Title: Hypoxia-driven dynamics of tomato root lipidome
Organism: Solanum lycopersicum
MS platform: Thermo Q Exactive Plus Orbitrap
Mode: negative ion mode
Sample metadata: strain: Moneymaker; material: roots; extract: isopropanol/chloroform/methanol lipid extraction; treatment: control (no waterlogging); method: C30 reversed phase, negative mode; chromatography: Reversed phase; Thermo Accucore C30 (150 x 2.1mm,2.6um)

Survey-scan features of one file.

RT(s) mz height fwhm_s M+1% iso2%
1147 115.961 1.5e5 22 - -
1147 796.586 8.8e4 11 - -
1147 159.982 8.0e4 137 - -
1149 100.925 5.4e5 8 11 -
1149 112.980 2.1e5 16 - -
1149 112.981 1.7e5 16 - -
1149 144.867 7.6e4 45 - -
1150 158.968 1.7e5 85 - -
1155 583.137 9.7e4 54 - -
1155 127.039 8.7e4 8 - -
1155 598.191 8.5e4 24 - -
1157 629.127 8.2e4 19 - -
1157 736.571 7.5e4 8 - -
1157 158.892 6.2e4 30 - -
1158 130.928 4.1e5 51 - -
1158 159.040 1.4e5 37 - -
1158 144.979 8.7e4 43 - -
1158 668.584 5.8e4 10 - -
1158 782.561 5.7e4 8 - -
1160 113.023 2.6e5 22 - -
1160 112.988 1.7e5 77 - -
1162 134.921 2.3e5 37 - -
1162 116.969 9.5e4 24 - -
1162 119.933 7.9e4 78 - -
1162 204.882 6.5e4 97 - -
1163 116.931 9.5e4 35 - -
1165 868.608 6.7e4 10 - -
1166 100.925 6.1e5 21 - -
1166 417.876 1.7e5 128 - -
1166 144.916 8.5e4 57 - -
1170 112.946 2.0e5 38 - -
1170 874.663 1.3e5 10 42 -
1170 144.928 9.3e4 56 - -
1170 158.892 8.0e4 8 - -
1171 115.880 1.6e5 51 - -
1171 116.924 1.5e5 70 - -
1171 244.849 9.1e4 65 - -
1176 698.594 4.7e5 10 52 15
1176 812.572 2.7e5 10 48 24
1176 766.582 2.6e5 10 47 -
1176 884.639 1.8e5 11 49 29
1176 112.998 9.7e4 46 - -
1176 127.039 7.3e4 24 - -
1179 116.886 1.0e5 54 - -
1179 856.606 5.9e4 8 - -
1181 112.980 2.2e5 27 - -
1181 587.425 1.9e5 16 38 -
1181 115.915 1.6e5 46 - -
1184 100.925 5.7e5 18 - -
1184 842.592 1.7e5 14 66 -
1184 144.927 8.1e4 38 - -
1184 489.788 5.7e4 10 - -
1186 127.039 6.4e4 6 - -
1186 100.929 6.3e4 73 - -
1189 213.910 4.3e5 192 - -
1189 655.413 1.2e5 14 - -
1189 701.403 7.7e4 14 58 -
1190 872.639 1.8e5 11 58 19
1190 144.916 7.8e4 18 - -
1192 113.023 2.4e5 10 - -
1192 115.959 1.6e5 19 14 -
1194 100.925 6.0e5 13 - -
1194 158.892 6.7e4 21 - -
1195 941.696 3.6e5 10 64 36
1195 987.702 2.1e5 10 70 28
1195 826.597 1.9e5 10 57 -
1195 856.652 7.2e4 11 - -
1195 771.514 6.7e4 14 75 -
1197 343.853 8.6e4 136 - -
1198 144.867 7.0e4 19 - -
1198 213.919 5.6e4 131 - -
1202 118.931 1.6e5 238 - -
1203 784.586 1.8e5 10 57 -
1203 116.924 1.7e5 64 - -
1203 214.909 1.2e5 161 - -
1203 840.612 1.2e5 10 48 -
1203 998.721 8.0e4 11 70 -
1203 214.914 6.1e4 198 - -
1205 112.945 2.0e5 10 - -
1205 116.931 1.1e5 37 - -
1206 112.980 2.0e5 34 - -
1208 113.988 6.2e5 6 - -
1208 723.578 5.8e4 8 - -
1208 769.584 5.5e4 8 - -
1210 112.981 1.7e5 13 - -
1211 113.024 2.8e5 13 - -
1213 132.917 5.5e4 18 - -
1214 100.925 5.0e5 6 - -
1214 112.997 8.4e4 13 - -
1214 280.898 7.5e4 40 - -
1214 214.851 5.5e4 46 - -
1216 333.856 2.8e5 155 - -
1216 246.824 8.6e4 64 - -
1216 158.892 6.4e4 8 - -
1217 336.856 3.9e5 153 16 40
1217 334.855 2.9e5 152 - -
1217 274.896 2.2e5 26 - -
1217 335.856 1.9e5 153 - -
1217 332.855 1.6e5 89 - -
1217 196.878 7.2e4 118 - -
